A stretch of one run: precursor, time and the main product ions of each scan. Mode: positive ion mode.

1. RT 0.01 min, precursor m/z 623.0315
**strong, 15-100%** 186.971 245.957 246.928 309.944 311.946 333.943 351.956 415.977 475.994 478.999 488.957 540.008 541.012 558.010 623.033
**weak, 0-15%** 248.979 287.945 329.960 331.945 393.974 413.980 477.990 478.070

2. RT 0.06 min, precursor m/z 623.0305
**strong, 15-100%** 186.957 351.959 393.969 455.988 476.002 477.984 540.010 541.018 558.017 623.036
**weak, 0-15%** 285.944 290.935 331.948 333.009 371.971 373.963 413.976 414.977 415.967 431.984 456.857 621.386

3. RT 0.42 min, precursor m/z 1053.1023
**strong, 15-100%** 922.011 923.001
**weak, 0-15%** 132.100 169.071 922.151 924.007

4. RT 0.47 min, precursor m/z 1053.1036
**strong, 15-100%** 132.102 922.011 923.011
**weak, 0-15%** 190.996 204.070 220.038 306.072 924.024

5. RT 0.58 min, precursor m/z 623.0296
**strong, 15-100%** 122.994 204.055 204.973 317.985 331.951 340.892 368.912 393.969 394.962 415.975 455.994 475.851 475.997 477.981 478.050 540.006 541.007 558.009 623.034
**weak, 0-15%** 351.958 416.956 602.015

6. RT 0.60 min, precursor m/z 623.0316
**strong, 15-100%** 351.958 455.979 475.990 477.996 540.006 541.004 558.014 623.030
**weak, 0-15%** 162.968 226.028 269.937 322.067 330.939 331.952 393.975 407.013 412.090 415.970 457.974 478.990 494.048 559.008

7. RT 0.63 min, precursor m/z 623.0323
**strong, 15-100%** 164.928 226.170 353.335 354.939 425.912 476.002 477.988 540.006 541.003 558.008 623.033
**weak, 0-15%** 168.002 206.970 246.934 269.934 322.065 351.954 413.976 414.970 416.926

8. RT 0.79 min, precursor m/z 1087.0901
**strong, 15-100%** 166.089 922.007 923.016
**weak, 0-15%** 120.082 167.086 188.073 210.049 291.048 575.095 743.148 922.127 924.010

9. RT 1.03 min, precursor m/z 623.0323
**strong, 15-100%** 66.004 103.006 112.053 151.177 152.055 162.963 167.036 182.000 188.071 191.959 201.118 209.096 216.090 228.096 268.125 285.166 353.005 393.965 415.978 455.989 470.222 475.995 477.989 503.075 540.006 558.011 613.277 623.030

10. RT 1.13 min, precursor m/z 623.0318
**strong, 15-100%** 415.969 455.979 477.988 540.010 558.014 559.024 623.030
**weak, 0-15%** 142.948 151.113 208.787 234.996 268.126 278.086 311.949 316.823 334.928 351.960 373.140 380.207 393.973 395.027 412.982 474.248 476.010 541.031 548.672 603.002 609.998

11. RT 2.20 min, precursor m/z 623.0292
**strong, 15-100%** 125.995 393.973 413.968 415.968 475.988 477.985 540.006 540.097 558.013 623.028
**weak, 0-15%** 218.253 241.939 243.947 274.930 285.058 287.264 330.007 331.015 334.921 345.961 351.958 353.963 373.960 395.676 414.960 430.185 540.989 562.876

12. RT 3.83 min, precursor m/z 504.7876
**strong, 15-100%** 201.130 213.086 229.154 230.112 274.106 325.196 366.682
**weak, 0-15%** 110.073 112.086 115.090 122.072 127.084 129.068 130.071 133.062 134.068 169.133 230.163 232.112 249.100 270.158 277.158 339.209 362.208 402.215 423.126 436.287 439.236

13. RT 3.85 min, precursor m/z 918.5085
**strong, 15-100%** 91.055 136.078 170.091 229.151 231.762 295.105 328.143 341.185 427.311 444.258 459.422 470.230 490.281 508.919 514.233 517.272 573.284 589.069 612.042 633.190 672.121 674.362 689.350 717.316 769.406 787.398 907.837 918.511

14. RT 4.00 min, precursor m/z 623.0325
**strong, 15-100%** 115.090 136.075 147.077 166.128 201.801 217.135 230.116 267.935 291.979 309.129 309.954 311.945 322.046 337.182 339.246 391.256 393.970 398.298 415.974 436.263 436.890 455.985 475.839 477.982 540.006 558.021 574.647 623.025

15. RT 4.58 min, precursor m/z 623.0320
**strong, 15-100%** 81.950 120.079 136.078 165.943 186.963 197.169 203.079 287.946 289.941 291.931 311.948 333.944 334.932 351.958 353.954 380.770 415.967 455.989 475.984 477.995 520.083 538.038 540.005 540.891 558.020 588.259 598.277 623.033

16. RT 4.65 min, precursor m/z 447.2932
**strong, 15-100%** 447.290
**weak, 0-15%** 84.081 103.056 136.088 137.082 141.043 149.012 160.093 187.093 202.115 203.054 216.132 225.095 245.054 250.149 274.143 280.908 281.965 300.853 327.926 336.995 347.008 386.341 389.289 392.177 432.154 442.852 445.273

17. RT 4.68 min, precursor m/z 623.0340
**strong, 15-100%** 125.993 157.144 171.112 211.092 217.103 229.155 285.941 287.085 292.945 326.172 331.951 351.965 353.955 394.971 395.977 407.984 415.968 418.983 419.895 428.998 457.982 476.002 477.988 514.793 540.006 558.012 608.521 623.032

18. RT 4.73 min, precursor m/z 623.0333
**strong, 15-100%** 87.103 124.000 179.118 202.103 212.909 215.142 216.866 217.845 231.100 253.141 289.946 343.009 351.953 353.940 354.936 356.796 384.729 393.964 415.119 430.981 435.993 475.987 477.987 540.007 540.993 550.214 558.016 623.030

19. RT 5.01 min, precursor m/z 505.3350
**strong, 15-100%** 505.337
**weak, 0-15%** 95.051 131.001 139.086 145.080 158.115 184.981 191.057 198.925 207.150 223.937 226.935 231.980 243.907 244.994 259.212 274.116 281.158 293.166 322.920 330.043 342.998 359.248 374.031 380.018 383.217 402.223 423.033

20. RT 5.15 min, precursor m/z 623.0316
**strong, 15-100%** 167.941 170.969 186.968 188.109 246.930 268.977 271.218 278.003 297.199 320.991 330.017 331.956 335.227 351.227 353.003 413.988 455.980 464.134 470.873 477.992 479.044 506.501 514.820 540.011 541.013 558.014 583.890 623.033

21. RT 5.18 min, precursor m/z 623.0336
**strong, 15-100%** 86.098 131.000 140.108 183.955 194.121 196.859 219.108 227.989 241.226 269.930 333.945 353.950 365.146 373.985 404.799 413.983 415.978 456.904 456.986 457.201 477.993 480.956 540.002 541.019 542.008 558.015 583.050 623.031

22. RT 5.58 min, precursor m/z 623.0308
**strong, 15-100%** 105.067 173.078 270.923 274.923 284.883 290.005 329.952 409.159 455.995 475.990 477.987 525.059 540.005 541.009 558.017 621.422 623.033
**weak, 0-15%** 161.998 165.015 330.910 364.664 393.963 402.043 415.971 430.832 506.680 538.004 543.919

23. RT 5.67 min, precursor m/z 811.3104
**strong, 15-100%** 425.136 426.139
**weak, 0-15%** 115.037 185.154 265.963 321.123 343.731 368.161 373.793 387.181 388.928 394.214 409.166 409.210 423.221 424.154 425.224 426.197 427.008 427.134 428.139 428.743 430.342 444.200 557.043 649.360 719.022 726.332

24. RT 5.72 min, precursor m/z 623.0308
**strong, 15-100%** 119.999 149.029 163.149 232.995 287.948 289.938 312.880 333.960 333.998 367.963 393.969 409.158 410.163 416.971 448.972 455.990 477.987 478.985 512.055 513.009 539.321 540.010 540.065 558.015 578.695 594.181 621.416 623.025

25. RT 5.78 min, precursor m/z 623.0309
**strong, 15-100%** 72.088 114.010 135.007 193.140 241.939 247.293 251.947 264.269 265.270 282.284 334.918 351.949 353.956 370.958 371.970 393.969 454.202 455.980 457.989 478.002 540.006 541.010 548.775 558.021 560.041 573.123 618.280 623.028

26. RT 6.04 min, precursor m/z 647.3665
**strong, 15-100%** 409.173
**weak, 0-15%** 164.925 176.074 267.128 318.999 353.144 354.771 371.084 375.004 379.982 384.857 391.000 392.893 405.034 410.173 411.174 413.273 439.128 453.197 487.271 497.123 513.053 513.220 517.184 558.568 629.016 644.026 645.025

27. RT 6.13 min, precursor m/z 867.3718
**strong, 15-100%** 453.167 454.172
**weak, 0-15%** 119.089 302.192 309.240 360.934 361.244 389.476 403.144 416.832 437.192 438.209 452.795 452.918 455.170 456.166 456.882 457.171 457.873 470.994 472.803 486.806 604.555 605.528 668.910 680.289 736.200 806.935

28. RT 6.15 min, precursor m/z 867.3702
**strong, 15-100%** 453.167 454.170 455.170
**weak, 0-15%** 107.966 119.086 151.098 159.091 184.079 204.086 227.026 237.051 273.882 274.890 322.120 388.476 395.952 398.289 437.188 438.220 443.186 454.239 456.219 457.698 459.725 623.677 684.016 747.040 864.109

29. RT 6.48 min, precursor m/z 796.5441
**strong, 15-100%** 115.073 146.990 151.010 164.931 175.137 187.088 195.003 256.810 281.018 364.975 371.035 389.276 405.871 423.172 475.205 518.484 529.089 614.853 674.030 678.978 695.209 734.045 740.879 778.355 783.599 794.493 794.594 796.544

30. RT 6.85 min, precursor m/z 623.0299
**strong, 15-100%** 123.017 123.118 167.998 168.971 173.135 191.962 243.941 245.941 247.931 271.267 271.938 287.048 332.952 351.962 353.948 394.969 413.983 415.965 434.960 455.987 475.988 477.988 518.028 540.005 558.016 558.107 580.537 623.031

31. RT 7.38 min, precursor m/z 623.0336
**strong, 15-100%** 137.133 205.090 248.979 264.266 264.290 265.163 265.276 290.941 316.933 330.997 331.954 347.093 384.397 415.976 416.976 441.418 456.063 465.236 475.991 526.297 539.861 540.010 540.138 558.026 568.284 578.948 619.426 623.026

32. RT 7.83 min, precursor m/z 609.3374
**strong, 15-100%** 184.075 609.337
**weak, 0-15%** 86.100 127.154 136.085 155.013 164.931 173.120 199.155 252.269 258.821 266.180 282.028 288.937 315.190 318.999 341.317 345.236 360.334 397.081 418.823 420.277 467.363 477.313 508.354 524.289 566.352 594.010

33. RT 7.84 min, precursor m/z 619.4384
**strong, 15-100%** 351.961 475.984 477.986 540.003 619.441
**weak, 0-15%** 95.049 104.106 133.092 139.088 151.113 207.076 233.119 292.101 321.240 327.865 332.941 340.345 357.010 366.264 375.035 377.194 393.973 413.979 481.383 489.362 500.457 584.403 617.527

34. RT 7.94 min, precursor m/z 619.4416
**strong, 15-100%** 46.937 123.993 133.085 177.158 184.074 198.872 238.001 264.269 285.947 353.948 367.349 371.962 391.981 393.969 394.921 433.970 434.193 464.228 477.986 490.295 492.291 503.611 520.292 540.011 558.000 558.018 615.401 619.433

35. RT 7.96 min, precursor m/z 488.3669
**strong, 15-100%** 157.122 190.096 216.088 220.984 310.245 311.250 311.296 365.397 369.164 389.221 411.327 417.332 448.138 485.300 486.806 488.367
**weak, 0-15%** 135.117 286.196 301.999 305.164 306.255 314.196 449.283

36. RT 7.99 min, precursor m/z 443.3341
**strong, 15-100%** 443.336
**weak, 0-15%** 124.997 134.100 157.022 199.018 229.196 237.063 240.969 258.284 273.964 281.154 303.198 309.274 319.134 339.231 340.231 341.189 341.325 342.214 354.041 373.247 387.145 400.104 400.232 440.411

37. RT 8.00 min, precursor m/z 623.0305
**strong, 15-100%** 97.101 138.056 164.961 165.033 172.111 184.074 186.086 248.979 252.929 264.268 265.276 270.004 287.951 310.010 311.264 323.145 349.976 384.245 389.107 393.971 415.980 439.402 476.003 483.403 511.775 540.006 558.012 623.029

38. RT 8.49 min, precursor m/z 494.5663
**strong, 15-100%** 494.567
**weak, 0-15%** 162.996 184.077 195.139 197.188 213.127 247.193 255.233 262.251 270.312 276.084 283.181 301.937 307.112 320.802 327.200 352.286 366.329 397.033 399.219 402.897 419.797 432.923 452.288 457.269 492.335 492.419 492.542

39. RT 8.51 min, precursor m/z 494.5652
**strong, 15-100%** 494.564
**weak, 0-15%** 120.837 124.037 132.103 155.189 158.095 164.936 176.064 184.074 208.167 239.161 252.206 265.166 270.308 271.312 281.137 284.812 295.960 307.108 349.110 363.173 364.174 368.290 388.277 455.358 460.829 479.535 491.369

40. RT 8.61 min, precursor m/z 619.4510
**strong, 15-100%** 83.089 108.090 115.075 122.103 175.137 176.141 184.077 206.011 206.090 231.157 236.238 250.262 252.058 255.122 264.274 268.260 281.181 299.218 335.289 384.924 477.997 485.351 604.600 613.287 615.687 616.521 617.444 617.590

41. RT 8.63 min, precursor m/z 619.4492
**strong, 15-100%** 117.090 175.129 175.153 177.023 178.122 184.031 194.124 220.122 229.163 237.115 249.159 252.278 264.274 265.108 265.271 284.943 337.206 425.317 427.320 475.985 497.291 540.016 552.001 570.817 570.969 604.607 616.579 617.514

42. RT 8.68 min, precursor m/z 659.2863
**strong, 15-100%** 659.289
**weak, 0-15%** 96.099 125.078 144.070 147.120 179.039 184.071 196.087 264.278 297.120 314.024 327.232 356.669 381.282 391.177 408.262 441.389 503.500 557.700 582.335 583.251 594.791 604.532 639.305 641.502 656.425 657.189 657.281

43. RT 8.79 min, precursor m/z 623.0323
**strong, 15-100%** 126.053 146.004 149.128 169.051 185.009 208.966 242.283 252.269 264.269 265.271 280.289 290.208 291.005 332.942 339.287 352.947 395.973 439.416 450.296 456.003 456.042 494.008 509.441 520.987 540.005 558.018 620.501 623.033

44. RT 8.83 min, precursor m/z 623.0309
**strong, 15-100%** 245.187 252.271 263.241 264.270 265.272 282.280 290.212 311.977 315.978 333.944 335.955 351.999 352.264 393.992 395.973 402.666 415.977 422.346 455.990 477.994 478.531 486.215 539.316 540.011 542.006 589.702 620.887 623.033

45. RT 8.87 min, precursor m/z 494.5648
**strong, 15-100%** 494.566
**weak, 0-15%** 81.076 125.000 166.123 184.077 185.168 194.022 209.118 242.255 242.295 254.275 256.257 270.320 271.319 340.353 344.997 370.078 381.368 433.258 441.218 459.806 478.540 479.566 486.868 490.295 490.423 492.401 492.560

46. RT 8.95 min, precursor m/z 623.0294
**strong, 15-100%** 121.069 185.076 186.094 204.976 215.922 220.081 220.960 264.269 282.283 293.193 371.962 373.964 395.959 452.187 455.987 457.993 471.176 471.301 476.012 477.336 477.996 511.448 539.483 540.004 563.386 589.321 620.550 621.396

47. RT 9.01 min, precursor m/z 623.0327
**strong, 15-100%** 235.112 242.769 249.135 264.267 266.271 282.280 290.924 467.150 534.586 551.839 586.610 604.605 621.414 623.033
**weak, 0-15%** 140.127 185.087 199.170 227.167 365.390 367.243 412.288 446.226 465.082 563.046 577.362 604.680 620.308 620.379

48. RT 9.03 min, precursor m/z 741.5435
**strong, 15-100%** 120.966 149.140 184.074 263.235 551.503 558.491 577.521 599.494 601.516 602.524 603.535 604.533 605.534 682.477 697.505 741.548
**weak, 0-15%** 86.106 111.120 138.061 246.163 252.273 361.324 419.203 472.087 559.498 598.550 684.489 738.674

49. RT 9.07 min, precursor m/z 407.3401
**strong, 15-100%** 95.090 109.103 184.073 264.274 265.271 360.325 407.334
**weak, 0-15%** 76.919 110.940 185.011 185.075 194.867 209.046 221.176 250.114 250.249 263.253 264.301 266.264 272.066 275.081 283.268 292.295 322.206 359.169 361.040 361.334 405.170

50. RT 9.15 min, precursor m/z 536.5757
**strong, 15-100%** 282.280 284.293 397.369 533.341 536.575
**weak, 0-15%** 123.116 133.127 159.117 184.074 201.130 204.959 218.045 245.107 251.162 268.299 281.301 283.264 323.357 397.438 398.372 461.163 466.317 481.247 492.547 496.294 518.571 534.370 534.563

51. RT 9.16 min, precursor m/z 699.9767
**strong, 15-100%** 117.093 175.132 184.074 337.279 340.243 685.558 699.975
**weak, 0-15%** 125.002 133.097 134.089 157.097 157.129 163.914 166.118 177.112 264.264 313.084 352.257 357.349 363.299 535.317 563.367 569.242 578.863 599.510 603.533 606.574 684.522

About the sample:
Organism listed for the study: Homo sapiens
Acquired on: maXis
Preparation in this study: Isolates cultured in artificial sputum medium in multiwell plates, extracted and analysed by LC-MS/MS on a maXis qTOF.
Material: culture
Medium: artificial sputum medium
Title: CF Strains ASM Media
